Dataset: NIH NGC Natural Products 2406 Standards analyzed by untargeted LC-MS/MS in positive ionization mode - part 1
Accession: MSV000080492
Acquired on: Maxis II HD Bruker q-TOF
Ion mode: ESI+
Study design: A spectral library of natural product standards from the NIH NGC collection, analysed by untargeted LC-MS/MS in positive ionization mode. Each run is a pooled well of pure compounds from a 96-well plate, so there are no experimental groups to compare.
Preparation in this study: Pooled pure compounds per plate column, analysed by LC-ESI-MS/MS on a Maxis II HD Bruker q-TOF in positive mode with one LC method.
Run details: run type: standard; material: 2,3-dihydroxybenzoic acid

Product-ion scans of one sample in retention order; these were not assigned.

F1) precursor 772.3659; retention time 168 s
- major [above 33% of base peak]: 136.076, 159.093, 287.138, 304.166, 566.299
- moderate [8-33%]: 130.064, 144.082, 207.066, 449.220, 567.298

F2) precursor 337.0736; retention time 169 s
- major [above 33% of base peak]: 294.049, 337.071
- moderate [8-33%]: 216.976, 259.096, 295.054, 309.075
- minor [below 8%]: 121.027, 125.013, 134.956, 244.072

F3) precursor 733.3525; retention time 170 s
- major [above 33% of base peak]: 120.081, 136.076, 265.155, 527.289
- moderate [8-33%]: 207.065, 219.150, 235.147, 247.144, 281.148, 733.350

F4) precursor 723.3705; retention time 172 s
- major [above 33% of base peak]: 285.101, 303.112, 495.228
- moderate [8-33%]: 257.081, 267.091, 304.115, 321.122, 496.229
- minor [below 8%]: 189.056, 286.105

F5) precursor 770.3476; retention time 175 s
- major [above 33% of base peak]: 189.057, 257.082
- moderate [8-33%]: 187.042, 215.070, 229.085, 258.084, 359.152, 377.169, 399.146
- minor [below 8%]: 275.092

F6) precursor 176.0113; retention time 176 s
- major [above 33% of base peak]: 95.010, 104.015
- moderate [8-33%]: 86.004, 96.000, 116.005, 125.012
- minor [below 8%]: 77.001, 83.016, 86.989, 126.004

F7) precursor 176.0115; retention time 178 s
- major [above 33% of base peak]: 95.010, 104.015
- moderate [8-33%]: 77.989, 86.005, 86.996, 116.006
- minor [below 8%]: 85.986, 87.998, 96.005, 107.002

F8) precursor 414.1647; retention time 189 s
- major [above 33% of base peak]: 227.038, 414.166
- moderate [8-33%]: 155.085, 311.093, 312.091
- minor [below 8%]: 161.050, 175.043, 283.207, 319.167, 382.141

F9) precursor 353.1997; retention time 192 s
- major [above 33% of base peak]: 73.067, 263.132, 275.166, 277.146, 335.188
- moderate [8-33%]: 147.049, 177.058, 233.118, 261.130, 264.134

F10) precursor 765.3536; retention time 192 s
- major [above 33% of base peak]: 413.161
- moderate [8-33%]: 227.033, 414.164
- minor [below 8%]: 189.057, 311.090, 415.168

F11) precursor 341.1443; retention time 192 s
- major [above 33% of base peak]: 189.056, 245.119, 263.130
- moderate [8-33%]: 79.023, 161.062, 187.041, 203.076, 205.050, 246.123, 264.134

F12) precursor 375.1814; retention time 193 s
- major [above 33% of base peak]: 233.119, 375.178
- moderate [8-33%]: 229.139, 234.110, 244.089, 267.104, 279.126, 285.109, 295.136, 339.171

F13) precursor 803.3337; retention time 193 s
- major [above 33% of base peak]: 413.162
- moderate [8-33%]: 227.034, 414.164
- minor [below 8%]: 189.057, 311.094

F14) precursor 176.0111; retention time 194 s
- major [above 33% of base peak]: 95.011, 104.016, 116.007
- moderate [8-33%]: 86.005, 86.996, 96.003
- minor [below 8%]: 77.000, 107.003, 115.987, 134.981

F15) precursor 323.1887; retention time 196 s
- major [above 33% of base peak]: 233.119, 305.178
- moderate [8-33%]: 147.046, 203.110, 234.123, 287.166
- minor [below 8%]: 105.036, 133.031, 177.057, 306.184

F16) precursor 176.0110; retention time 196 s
- major [above 33% of base peak]: 86.006, 95.011, 104.015, 116.006
- moderate [8-33%]: 86.996, 125.011
- minor [below 8%]: 95.999, 117.001, 118.002, 146.008

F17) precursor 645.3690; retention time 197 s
- major [above 33% of base peak]: 233.120, 305.177
- moderate [8-33%]: 234.123, 251.129, 287.159, 306.179
- minor [below 8%]: 204.085, 261.150, 288.169, 323.187

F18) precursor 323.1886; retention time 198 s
- major [above 33% of base peak]: 233.121
- moderate [8-33%]: 130.078, 133.029, 161.059, 189.055, 234.128, 305.177, 306.173
- minor [below 8%]: 134.035, 196.076

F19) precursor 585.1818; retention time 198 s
- major [above 33% of base peak]: 227.106, 245.087, 259.099, 369.061
- moderate [8-33%]: 153.027, 205.051, 212.085, 213.051, 272.099, 306.129

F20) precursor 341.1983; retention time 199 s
- major [above 33% of base peak]: 233.115, 305.176, 306.179
- moderate [8-33%]: 147.034, 193.051, 205.124, 234.126, 263.125, 287.159, 288.168

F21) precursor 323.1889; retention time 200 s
- major [above 33% of base peak]: 233.119, 287.166, 305.177
- moderate [8-33%]: 161.061, 189.057, 203.110, 234.124, 245.117, 263.131, 306.183

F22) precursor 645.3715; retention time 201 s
- major [above 33% of base peak]: 233.118, 305.177
- moderate [8-33%]: 245.119, 263.130, 287.165, 306.180
- minor [below 8%]: 234.121, 235.131, 261.188, 323.189

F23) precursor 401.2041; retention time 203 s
- major [above 33% of base peak]: 233.119, 305.177
- moderate [8-33%]: 134.039, 187.077, 199.080, 217.094, 263.127, 287.167, 306.178
- minor [below 8%]: 121.065

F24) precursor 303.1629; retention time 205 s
- major [above 33% of base peak]: 303.160
- moderate [8-33%]: 187.077, 201.092, 229.089, 231.065, 232.073, 285.152
- minor [below 8%]: 188.081, 202.100, 227.069

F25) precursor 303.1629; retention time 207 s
- major [above 33% of base peak]: 303.162
- moderate [8-33%]: 157.063, 158.072, 159.047, 167.093, 174.071, 187.075, 202.099, 229.088, 231.065

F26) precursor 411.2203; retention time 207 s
- major [above 33% of base peak]: 265.091, 321.152, 393.207
- moderate [8-33%]: 91.059, 249.104, 319.129, 322.154, 337.144, 375.195, 394.211

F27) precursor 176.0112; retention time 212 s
- major [above 33% of base peak]: 86.006, 95.010, 104.015, 116.007
- moderate [8-33%]: 86.994, 96.001, 105.009, 116.999, 125.011, 146.005

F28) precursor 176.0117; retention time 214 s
- major [above 33% of base peak]: 95.010, 104.016, 116.005
- moderate [8-33%]: 86.005, 125.012
- minor [below 8%]: 86.994, 95.103, 109.991, 118.002, 146.008

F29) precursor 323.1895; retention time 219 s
- major [above 33% of base peak]: 287.163
- moderate [8-33%]: 231.103, 233.116, 288.167
- minor [below 8%]: 128.063, 171.079, 187.072, 188.083, 199.077, 203.105

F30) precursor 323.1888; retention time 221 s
- major [above 33% of base peak]: 287.164
- moderate [8-33%]: 171.080, 188.083, 231.103, 233.116, 288.164
- minor [below 8%]: 128.061, 145.065, 155.088, 213.090

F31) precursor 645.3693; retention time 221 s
- major [above 33% of base peak]: 287.162
- moderate [8-33%]: 231.099, 288.167, 305.172
- minor [below 8%]: 143.086, 159.079, 199.078, 199.110, 233.113, 257.079

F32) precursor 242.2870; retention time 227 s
- major [above 33% of base peak]: 242.284
- minor [below 8%]: 163.976

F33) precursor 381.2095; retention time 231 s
- major [above 33% of base peak]: 91.056, 267.102, 323.164
- moderate [8-33%]: 105.069, 132.054, 189.058, 192.099, 268.103, 280.141, 363.194

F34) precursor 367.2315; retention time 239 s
- major [above 33% of base peak]: 91.056, 239.105, 293.151, 295.169
- moderate [8-33%]: 105.070, 189.091, 227.109, 237.093, 281.157, 299.166

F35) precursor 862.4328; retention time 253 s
- major [above 33% of base peak]: 257.078, 341.137, 415.162, 432.153, 499.218, 516.219, 600.272
- moderate [8-33%]: 342.138, 433.169, 483.187

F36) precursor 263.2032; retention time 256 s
- major [above 33% of base peak]: 137.061, 207.137
- moderate [8-33%]: 79.055, 91.056, 95.054, 103.947, 105.045, 109.065, 121.065, 263.203

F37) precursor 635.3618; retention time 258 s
- major [above 33% of base peak]: 273.110, 311.164, 329.172
- moderate [8-33%]: 312.166, 330.178
- minor [below 8%]: 274.112, 311.120, 347.190

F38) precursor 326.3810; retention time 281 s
- major [above 33% of base peak]: 326.379
- moderate [8-33%]: 121.996, 286.314
- minor [below 8%]: 71.088, 116.974, 205.921

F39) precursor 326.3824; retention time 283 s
- major [above 33% of base peak]: 326.379
- moderate [8-33%]: 230.899, 317.214
- minor [below 8%]: 189.910, 256.892, 261.882

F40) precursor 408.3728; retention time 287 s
- major [above 33% of base peak]: 189.055, 257.083
- moderate [8-33%]: 71.088, 133.088, 143.048, 215.069, 229.088, 258.086, 271.109, 305.276

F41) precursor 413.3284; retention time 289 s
- major [above 33% of base peak]: 413.324
- moderate [8-33%]: 227.030
- minor [below 8%]: 79.014, 187.059, 190.997, 229.088, 302.995, 311.091

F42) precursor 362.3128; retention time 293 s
- major [above 33% of base peak]: 79.024, 284.296
- moderate [8-33%]: 285.298
- minor [below 8%]: 88.074, 102.091, 133.007, 152.955, 172.170, 200.177, 298.869

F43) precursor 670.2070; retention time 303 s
- major [above 33% of base peak]: 466.111
- moderate [8-33%]: 116.054, 128.144, 172.117, 205.008, 464.110, 465.115, 467.117, 468.112
- minor [below 8%]: 219.021

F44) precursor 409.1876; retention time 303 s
- major [above 33% of base peak]: 116.055, 172.116, 204.088
- moderate [8-33%]: 258.090
- minor [below 8%]: 83.086, 128.140, 187.038, 205.096, 206.086, 224.053

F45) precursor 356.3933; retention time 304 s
- major [above 33% of base peak]: 356.390
- moderate [8-33%]: 338.383
- minor [below 8%]: 71.089, 151.946, 189.079, 198.220, 233.857, 246.840, 266.277, 351.845

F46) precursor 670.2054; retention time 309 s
- major [above 33% of base peak]: 466.112
- moderate [8-33%]: 116.053, 172.114, 464.108, 467.114, 468.106
- minor [below 8%]: 128.146, 247.049, 281.041, 465.110

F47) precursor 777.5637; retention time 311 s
- major [above 33% of base peak]: 322.348, 370.348, 469.416, 777.552
- moderate [8-33%]: 323.349, 371.353, 470.420, 497.415, 596.478
- minor [below 8%]: 498.418

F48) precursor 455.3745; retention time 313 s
- major [above 33% of base peak]: 455.371
- moderate [8-33%]: 414.268
- minor [below 8%]: 183.993, 236.997, 251.063, 300.316, 413.260

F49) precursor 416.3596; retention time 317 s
- major [above 33% of base peak]: 79.023, 338.344
- moderate [8-33%]: 93.069, 97.103, 139.110, 321.319, 339.343
- minor [below 8%]: 83.088, 128.108, 170.157

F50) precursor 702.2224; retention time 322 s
- major [above 33% of base peak]: 225.042, 285.012, 299.062, 355.072, 359.028, 371.101, 429.091
- moderate [8-33%]: 223.065, 283.030, 356.067

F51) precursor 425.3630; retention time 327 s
- major [above 33% of base peak]: 425.362
- minor [below 8%]: 96.082, 121.967, 213.161, 225.008, 226.217, 327.085, 333.084

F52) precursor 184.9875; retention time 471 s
- major [above 33% of base peak]: 116.971
- moderate [8-33%]: 84.961, 94.965, 95.961, 102.946, 102.970, 111.965, 117.972, 120.910, 127.964

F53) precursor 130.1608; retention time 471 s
- major [above 33% of base peak]: 116.971, 118.969
- moderate [8-33%]: 71.933, 74.921, 76.999, 78.013, 91.985, 95.019, 95.938, 101.997

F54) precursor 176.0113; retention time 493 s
- major [above 33% of base peak]: 86.006, 95.010, 104.015
- moderate [8-33%]: 86.997, 95.999, 116.008, 146.008
- minor [below 8%]: 77.005, 87.988, 107.003

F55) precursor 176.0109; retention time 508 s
- major [above 33% of base peak]: 95.010
- moderate [8-33%]: 77.991, 86.004, 95.998, 104.016, 116.005, 146.008
- minor [below 8%]: 105.011, 125.009, 129.008
